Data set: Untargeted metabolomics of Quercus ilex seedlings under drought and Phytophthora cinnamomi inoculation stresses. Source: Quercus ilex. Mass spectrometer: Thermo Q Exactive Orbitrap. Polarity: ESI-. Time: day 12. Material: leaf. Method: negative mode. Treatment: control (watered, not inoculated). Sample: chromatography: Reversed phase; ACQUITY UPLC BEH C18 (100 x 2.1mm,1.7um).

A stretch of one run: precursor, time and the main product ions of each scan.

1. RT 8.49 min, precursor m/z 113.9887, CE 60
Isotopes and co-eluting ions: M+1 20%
data = [(68.9958, 100), (69.9992, 98), (113.9891, 5)]

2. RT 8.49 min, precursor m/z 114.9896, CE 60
data = [(68.9958, 100), (97.9314, 29)]

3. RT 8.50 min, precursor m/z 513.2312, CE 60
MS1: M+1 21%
data = [(68.9958, 100), (112.9857, 42), (91.4608, 12)]

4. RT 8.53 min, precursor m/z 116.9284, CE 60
data = [(116.9287, 100), (99.9259, 94)]

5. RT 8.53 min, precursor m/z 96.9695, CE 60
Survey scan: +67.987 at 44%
data = [(78.9591, 100), (96.9697, 9)]

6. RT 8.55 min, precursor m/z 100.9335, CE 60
data = [(100.9337, 100), (83.9310, 19), (91.4607, 2)]

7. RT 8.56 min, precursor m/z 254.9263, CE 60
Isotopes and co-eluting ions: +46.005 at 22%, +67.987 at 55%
data = [(78.9591, 100), (186.9391, 31), (197.0284, 5)]

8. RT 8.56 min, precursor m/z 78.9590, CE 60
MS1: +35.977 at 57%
data = [(78.9592, 100), (62.9641, 1)]

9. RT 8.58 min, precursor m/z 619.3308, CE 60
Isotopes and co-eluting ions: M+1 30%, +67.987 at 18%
data = [(68.9958, 100), (112.9857, 93)]

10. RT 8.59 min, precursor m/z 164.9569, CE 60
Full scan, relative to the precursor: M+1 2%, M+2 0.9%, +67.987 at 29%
data = [(78.9592, 100), (96.9697, 52)]

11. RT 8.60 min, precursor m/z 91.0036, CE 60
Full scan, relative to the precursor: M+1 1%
data = [(69.5567, 100), (74.9389, 90), (51.8827, 76), (51.5811, 74)]

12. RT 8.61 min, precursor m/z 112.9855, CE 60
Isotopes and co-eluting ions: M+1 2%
data = [(68.9958, 100)]

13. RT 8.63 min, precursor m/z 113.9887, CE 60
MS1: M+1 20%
data = [(68.9958, 100), (69.9992, 95), (113.9891, 5)]

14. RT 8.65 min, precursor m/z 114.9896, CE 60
data = [(68.9958, 100), (97.9314, 26), (99.9259, 4)]

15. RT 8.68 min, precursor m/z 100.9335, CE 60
data = [(100.9337, 100), (83.9309, 18)]

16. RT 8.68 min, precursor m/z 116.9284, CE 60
data = [(116.9286, 100), (99.9259, 89)]

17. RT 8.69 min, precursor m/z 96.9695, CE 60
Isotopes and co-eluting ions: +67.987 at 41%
data = [(78.9591, 100), (96.9697, 9)]

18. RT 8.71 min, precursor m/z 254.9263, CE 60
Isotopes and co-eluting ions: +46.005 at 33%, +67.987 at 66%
data = [(78.9591, 100), (186.9392, 31), (197.0275, 6), (79.9573, 4)]

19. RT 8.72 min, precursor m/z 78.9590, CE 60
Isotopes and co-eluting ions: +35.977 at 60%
data = [(78.9591, 100), (62.9641, 1)]

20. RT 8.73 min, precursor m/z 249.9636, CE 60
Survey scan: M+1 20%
data = [(68.9958, 100), (112.9857, 46), (113.9890, 42), (69.9991, 32), (60.9872, 27), (155.9774, 26), (154.9740, 23), (58.9914, 7)]

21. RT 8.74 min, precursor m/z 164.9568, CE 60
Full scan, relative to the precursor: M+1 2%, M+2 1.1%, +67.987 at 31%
data = [(78.9592, 100), (96.9697, 53)]

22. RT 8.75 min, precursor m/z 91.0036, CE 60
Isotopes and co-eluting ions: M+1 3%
data = [(87.0345, 100), (84.9347, 73), (52.0100, 68)]

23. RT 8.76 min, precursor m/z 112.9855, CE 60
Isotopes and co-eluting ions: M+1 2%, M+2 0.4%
data = [(68.9958, 100)]

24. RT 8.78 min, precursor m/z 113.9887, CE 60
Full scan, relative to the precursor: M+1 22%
data = [(68.9958, 100), (69.9992, 94), (113.9891, 5)]

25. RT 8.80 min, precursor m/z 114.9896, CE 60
data = [(68.9958, 100), (97.9314, 28), (99.9259, 5)]

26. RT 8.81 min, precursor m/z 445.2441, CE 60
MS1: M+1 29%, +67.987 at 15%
data = [(187.6235, 100), (382.4173, 90), (360.3863, 87), (131.5702, 82), (73.2713, 82), (59.8745, 74), (70.4325, 72), (52.2562, 71), (69.2639, 61), (60.2110, 60)]

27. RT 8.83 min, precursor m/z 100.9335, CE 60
data = [(100.9337, 100), (83.9309, 18)]

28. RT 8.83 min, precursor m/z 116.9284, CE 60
data = [(116.9286, 100), (99.9259, 91)]

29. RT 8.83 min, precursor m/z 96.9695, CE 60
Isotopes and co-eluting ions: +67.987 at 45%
data = [(78.9591, 100), (96.9697, 8)]

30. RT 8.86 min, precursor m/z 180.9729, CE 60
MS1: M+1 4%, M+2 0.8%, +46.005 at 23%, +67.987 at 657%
data = [(68.9958, 100), (112.9857, 46), (86.9864, 22)]

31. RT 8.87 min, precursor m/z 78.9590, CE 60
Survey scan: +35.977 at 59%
data = [(78.9591, 100), (62.9642, 1)]

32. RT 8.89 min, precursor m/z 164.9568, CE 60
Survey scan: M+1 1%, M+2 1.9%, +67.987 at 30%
data = [(78.9591, 100), (96.9697, 51)]

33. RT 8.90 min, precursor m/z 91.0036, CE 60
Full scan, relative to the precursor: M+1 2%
data = [(69.1588, 100), (83.2329, 94), (59.4288, 91), (84.0070, 90), (61.4969, 90), (86.6019, 88), (52.2580, 87)]

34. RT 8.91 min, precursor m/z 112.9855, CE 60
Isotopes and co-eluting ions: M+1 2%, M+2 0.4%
data = [(68.9958, 100)]

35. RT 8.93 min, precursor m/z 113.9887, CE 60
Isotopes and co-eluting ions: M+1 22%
data = [(68.9958, 100), (69.9992, 98), (113.9890, 5)]

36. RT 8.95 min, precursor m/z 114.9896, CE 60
data = [(68.9958, 100), (97.9314, 27)]

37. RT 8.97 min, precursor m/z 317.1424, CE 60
data = [(96.9602, 100), (112.9857, 33), (317.1429, 25), (68.9958, 12), (78.9592, 6), (79.9575, 4)]

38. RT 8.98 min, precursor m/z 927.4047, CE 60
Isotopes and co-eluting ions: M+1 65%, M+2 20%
data = [(100.9337, 100), (115.9208, 32), (130.9443, 25), (99.9258, 6)]

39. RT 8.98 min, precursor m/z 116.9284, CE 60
data = [(116.9287, 100), (99.9259, 94)]

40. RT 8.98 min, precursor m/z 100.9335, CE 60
data = [(100.9337, 100), (83.9309, 20)]

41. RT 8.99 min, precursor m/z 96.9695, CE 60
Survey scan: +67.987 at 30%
data = [(78.9591, 100), (96.9697, 8)]

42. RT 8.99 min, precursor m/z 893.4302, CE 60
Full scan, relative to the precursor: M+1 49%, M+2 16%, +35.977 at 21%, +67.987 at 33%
data = [(78.9591, 100), (96.9697, 73)]

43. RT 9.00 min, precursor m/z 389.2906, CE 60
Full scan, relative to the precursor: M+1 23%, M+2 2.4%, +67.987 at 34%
data = [(199.8672, 100), (223.8843, 84), (171.0814, 82), (108.8757, 72), (94.0890, 70)]

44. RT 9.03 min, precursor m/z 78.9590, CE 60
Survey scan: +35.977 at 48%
data = [(78.9591, 100), (62.9641, 1)]

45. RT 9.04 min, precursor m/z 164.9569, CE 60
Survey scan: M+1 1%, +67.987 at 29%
data = [(78.9591, 100), (96.9697, 50)]

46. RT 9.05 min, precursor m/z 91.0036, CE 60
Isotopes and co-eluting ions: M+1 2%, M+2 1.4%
data = [(71.1349, 100), (68.8588, 89), (57.8083, 84)]

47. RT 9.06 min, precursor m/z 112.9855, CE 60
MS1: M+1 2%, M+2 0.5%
data = [(68.9958, 100)]

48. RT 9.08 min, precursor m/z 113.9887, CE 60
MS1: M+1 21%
data = [(68.9958, 100), (69.9992, 94), (113.9890, 5)]

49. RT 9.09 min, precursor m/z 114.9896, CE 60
data = [(68.9958, 100), (97.9314, 28)]

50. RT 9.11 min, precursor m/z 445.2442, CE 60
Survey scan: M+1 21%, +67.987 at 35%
data = [(91.4603, 100), (265.1141, 41), (74.5914, 37), (358.3518, 35), (59.0138, 33), (143.8021, 32)]

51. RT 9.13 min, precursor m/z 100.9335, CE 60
data = [(100.9337, 100), (83.9309, 17)]

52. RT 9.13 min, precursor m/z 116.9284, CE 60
data = [(116.9286, 100), (99.9259, 91)]

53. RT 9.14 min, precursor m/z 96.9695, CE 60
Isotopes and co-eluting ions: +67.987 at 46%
data = [(78.9591, 100), (96.9697, 9)]

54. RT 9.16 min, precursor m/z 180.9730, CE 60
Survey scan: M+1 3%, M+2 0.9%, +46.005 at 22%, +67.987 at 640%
data = [(68.9958, 100), (112.9857, 46), (86.9865, 23)]

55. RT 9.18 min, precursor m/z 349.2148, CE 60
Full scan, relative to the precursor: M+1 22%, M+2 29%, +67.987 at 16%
data = [(313.2397, 100), (100.9337, 35), (225.8678, 30), (63.9852, 24), (111.8701, 23), (55.9595, 22)]

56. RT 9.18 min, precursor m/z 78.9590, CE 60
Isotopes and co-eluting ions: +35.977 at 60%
data = [(78.9591, 100), (62.9641, 1)]

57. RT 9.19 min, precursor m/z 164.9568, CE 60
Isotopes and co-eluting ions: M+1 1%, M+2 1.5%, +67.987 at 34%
data = [(78.9591, 100), (96.9697, 52)]

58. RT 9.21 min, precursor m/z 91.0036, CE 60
data = [(57.3274, 100), (76.0315, 90), (80.9655, 88)]

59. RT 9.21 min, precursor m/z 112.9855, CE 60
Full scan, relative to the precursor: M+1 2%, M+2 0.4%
data = [(68.9958, 100)]

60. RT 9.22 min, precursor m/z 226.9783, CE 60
data = [(68.9958, 100), (78.9591, 63), (112.9857, 35), (130.9837, 26), (102.9888, 23), (136.9323, 21), (158.9786, 11), (164.9272, 11), (180.9227, 9), (86.9939, 7)]

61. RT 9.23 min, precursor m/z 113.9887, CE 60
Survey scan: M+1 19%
data = [(68.9958, 100), (69.9992, 94), (113.9891, 4)]

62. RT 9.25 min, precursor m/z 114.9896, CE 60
data = [(68.9958, 100), (97.9314, 23), (99.9260, 4)]

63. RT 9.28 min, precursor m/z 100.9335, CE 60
data = [(100.9337, 100), (83.9309, 18)]

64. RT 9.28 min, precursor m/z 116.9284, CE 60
data = [(116.9286, 100), (99.9259, 91)]

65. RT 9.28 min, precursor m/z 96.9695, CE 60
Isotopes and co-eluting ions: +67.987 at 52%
data = [(78.9591, 100), (96.9697, 9)]

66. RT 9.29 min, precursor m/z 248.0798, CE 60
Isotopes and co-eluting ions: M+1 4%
data = [(79.9575, 100), (68.9958, 94), (184.0019, 93), (112.9857, 63), (248.0804, 58), (154.9737, 22), (60.9871, 21), (176.9940, 14), (155.9882, 10), (58.9915, 9)]

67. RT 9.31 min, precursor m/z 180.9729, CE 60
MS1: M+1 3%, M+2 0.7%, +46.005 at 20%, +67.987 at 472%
data = [(68.9958, 100), (112.9857, 47), (86.9864, 23)]

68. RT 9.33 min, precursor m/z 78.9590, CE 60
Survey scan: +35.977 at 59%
data = [(78.9591, 100), (62.9641, 1)]

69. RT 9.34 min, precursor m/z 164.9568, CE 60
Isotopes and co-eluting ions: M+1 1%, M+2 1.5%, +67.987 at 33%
data = [(78.9591, 100), (96.9697, 51)]

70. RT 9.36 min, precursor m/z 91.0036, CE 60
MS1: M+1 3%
data = [(77.7730, 100), (50.6512, 77)]

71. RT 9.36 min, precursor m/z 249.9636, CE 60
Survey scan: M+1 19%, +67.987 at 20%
data = [(68.9958, 100), (112.9857, 44), (113.9890, 43), (69.9991, 31), (60.9872, 24), (155.9773, 19), (154.9737, 17), (58.9914, 6)]

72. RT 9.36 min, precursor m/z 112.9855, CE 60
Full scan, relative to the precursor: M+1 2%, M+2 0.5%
data = [(68.9958, 100)]

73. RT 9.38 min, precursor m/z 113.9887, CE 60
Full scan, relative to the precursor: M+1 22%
data = [(68.9958, 100), (69.9992, 97), (113.9890, 4)]

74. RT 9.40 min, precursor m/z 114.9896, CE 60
data = [(68.9958, 100), (97.9314, 26), (99.9260, 6)]

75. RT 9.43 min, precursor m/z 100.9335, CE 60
data = [(100.9337, 100), (83.9309, 18)]

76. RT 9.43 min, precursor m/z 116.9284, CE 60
data = [(116.9286, 100), (99.9259, 94)]

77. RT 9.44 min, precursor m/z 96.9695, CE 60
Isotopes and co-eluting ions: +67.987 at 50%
data = [(78.9591, 100), (96.9697, 8)]

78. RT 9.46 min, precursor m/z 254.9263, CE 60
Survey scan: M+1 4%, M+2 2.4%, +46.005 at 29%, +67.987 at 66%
data = [(78.9591, 100), (186.9391, 28)]

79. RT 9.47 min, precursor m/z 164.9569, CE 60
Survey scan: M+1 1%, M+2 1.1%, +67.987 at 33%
data = [(78.9591, 100), (96.9697, 51)]

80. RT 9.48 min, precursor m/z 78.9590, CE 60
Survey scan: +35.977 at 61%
data = [(78.9591, 100), (62.9641, 1)]

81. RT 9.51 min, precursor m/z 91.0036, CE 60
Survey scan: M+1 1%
data = [(69.5071, 100), (51.3881, 84)]

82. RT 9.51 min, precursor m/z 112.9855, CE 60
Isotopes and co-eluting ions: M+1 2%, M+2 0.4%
data = [(68.9958, 100)]

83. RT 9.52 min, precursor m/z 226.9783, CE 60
data = [(68.9958, 100), (78.9591, 84), (112.9857, 39), (130.9837, 39), (136.9322, 31), (102.9888, 30), (158.9784, 19), (164.9273, 18), (180.9221, 13), (86.9939, 10)]

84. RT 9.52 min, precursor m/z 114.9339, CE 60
data = [(68.9958, 100), (114.9341, 30), (97.9314, 27)]

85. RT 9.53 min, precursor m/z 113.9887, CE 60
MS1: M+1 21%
data = [(68.9958, 100), (69.9992, 92), (113.9890, 5)]

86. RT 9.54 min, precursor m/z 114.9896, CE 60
data = [(68.9958, 100), (97.9314, 26), (99.9258, 5)]

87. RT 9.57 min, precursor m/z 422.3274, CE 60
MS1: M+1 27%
data = [(91.4603, 100), (230.3016, 47), (338.0188, 40), (161.2957, 38), (88.9314, 36), (102.8472, 36), (104.1195, 33), (59.4166, 30), (57.3346, 29), (59.6054, 28)]

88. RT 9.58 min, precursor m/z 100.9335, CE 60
data = [(100.9337, 100), (83.9309, 18)]

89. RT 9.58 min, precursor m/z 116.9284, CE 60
data = [(116.9287, 100), (99.9259, 94)]

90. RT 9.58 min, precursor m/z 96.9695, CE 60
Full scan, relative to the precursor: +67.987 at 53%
data = [(78.9591, 100), (96.9697, 9)]

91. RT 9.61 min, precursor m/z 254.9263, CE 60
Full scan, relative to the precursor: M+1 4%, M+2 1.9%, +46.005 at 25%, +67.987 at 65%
data = [(78.9591, 100), (186.9392, 31)]

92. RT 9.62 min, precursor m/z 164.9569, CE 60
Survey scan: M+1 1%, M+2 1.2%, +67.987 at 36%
data = [(78.9591, 100), (96.9697, 51)]

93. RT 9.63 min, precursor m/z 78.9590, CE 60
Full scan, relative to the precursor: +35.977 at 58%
data = [(78.9592, 100), (62.9642, 1)]

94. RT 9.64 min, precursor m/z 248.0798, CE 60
data = [(184.0018, 100), (79.9575, 96), (68.9958, 87), (248.0800, 76), (112.9857, 56), (154.9738, 33), (60.9871, 17), (78.9590, 11), (155.9891, 10), (108.0219, 9)]

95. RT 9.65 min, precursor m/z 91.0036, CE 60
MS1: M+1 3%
data = [(86.9627, 100), (77.4644, 91), (62.9140, 85), (76.7427, 79), (72.6059, 77)]

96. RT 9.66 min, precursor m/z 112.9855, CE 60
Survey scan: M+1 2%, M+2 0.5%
data = [(68.9958, 100)]

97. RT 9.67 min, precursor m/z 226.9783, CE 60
data = [(68.9958, 100), (78.9591, 73), (130.9837, 39), (112.9857, 34), (102.9889, 32), (136.9324, 30), (158.9786, 19), (164.9273, 15), (180.9226, 12), (86.9939, 11)]

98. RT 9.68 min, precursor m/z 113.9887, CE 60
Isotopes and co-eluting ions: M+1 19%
data = [(68.9958, 100), (69.9992, 98), (113.9890, 5)]

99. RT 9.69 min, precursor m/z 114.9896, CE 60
data = [(68.9958, 100), (97.9314, 23), (99.9259, 5)]

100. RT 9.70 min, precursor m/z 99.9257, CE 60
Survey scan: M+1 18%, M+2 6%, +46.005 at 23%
data = [(99.9259, 100), (81.7285, 3), (85.0850, 2), (59.5460, 2)]

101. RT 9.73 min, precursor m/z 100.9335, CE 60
data = [(100.9337, 100), (83.9309, 18)]

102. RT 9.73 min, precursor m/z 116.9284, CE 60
data = [(116.9286, 100), (99.9259, 93)]

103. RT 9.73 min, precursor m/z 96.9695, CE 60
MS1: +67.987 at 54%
data = [(78.9591, 100), (96.9697, 9)]

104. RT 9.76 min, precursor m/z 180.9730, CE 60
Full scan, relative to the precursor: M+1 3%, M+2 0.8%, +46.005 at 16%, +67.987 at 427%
data = [(68.9958, 100), (112.9857, 46), (86.9864, 24)]

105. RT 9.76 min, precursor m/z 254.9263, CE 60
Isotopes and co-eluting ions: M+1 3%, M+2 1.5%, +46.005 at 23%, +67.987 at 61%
data = [(78.9591, 100), (186.9392, 33)]

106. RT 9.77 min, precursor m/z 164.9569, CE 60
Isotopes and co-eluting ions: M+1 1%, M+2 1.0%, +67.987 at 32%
data = [(78.9591, 100), (96.9697, 50)]

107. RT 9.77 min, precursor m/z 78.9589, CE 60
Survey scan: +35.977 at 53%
data = [(78.9592, 100), (62.9641, 1)]

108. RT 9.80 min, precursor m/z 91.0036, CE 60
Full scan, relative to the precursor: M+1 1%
data = [(69.3882, 100), (70.1299, 88), (66.4472, 71), (51.3940, 59)]

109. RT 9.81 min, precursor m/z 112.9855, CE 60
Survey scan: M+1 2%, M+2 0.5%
data = [(68.9958, 100)]

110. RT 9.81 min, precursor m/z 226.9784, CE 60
data = [(68.9958, 100), (78.9591, 78), (130.9837, 43), (102.9889, 34), (112.9857, 32), (136.9323, 27), (158.9789, 19), (86.9940, 16), (180.9222, 14), (164.9274, 11)]

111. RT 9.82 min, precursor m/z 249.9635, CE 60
data = [(68.9958, 100), (113.9890, 43), (112.9857, 41), (69.9992, 31), (60.9872, 26), (155.9770, 23), (154.9740, 23), (234.1142, 9), (58.9915, 5)]

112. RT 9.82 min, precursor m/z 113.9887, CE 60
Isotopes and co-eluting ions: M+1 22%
data = [(68.9958, 100), (69.9992, 95), (113.9890, 5)]

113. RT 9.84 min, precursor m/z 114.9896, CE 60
data = [(68.9958, 100), (97.9314, 22), (99.9260, 6)]

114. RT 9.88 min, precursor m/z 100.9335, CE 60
data = [(100.9337, 100), (83.9309, 19)]

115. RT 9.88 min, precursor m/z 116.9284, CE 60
data = [(116.9287, 100), (99.9259, 91)]

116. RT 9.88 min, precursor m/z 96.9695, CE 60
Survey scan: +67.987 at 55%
data = [(78.9591, 100), (96.9697, 9)]

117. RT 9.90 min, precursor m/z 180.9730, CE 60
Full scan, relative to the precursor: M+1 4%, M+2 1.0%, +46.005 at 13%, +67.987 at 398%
data = [(68.9958, 100), (112.9857, 46), (86.9864, 23)]

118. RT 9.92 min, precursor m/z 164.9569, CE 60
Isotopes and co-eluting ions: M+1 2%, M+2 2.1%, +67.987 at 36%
data = [(78.9592, 100), (96.9697, 52)]
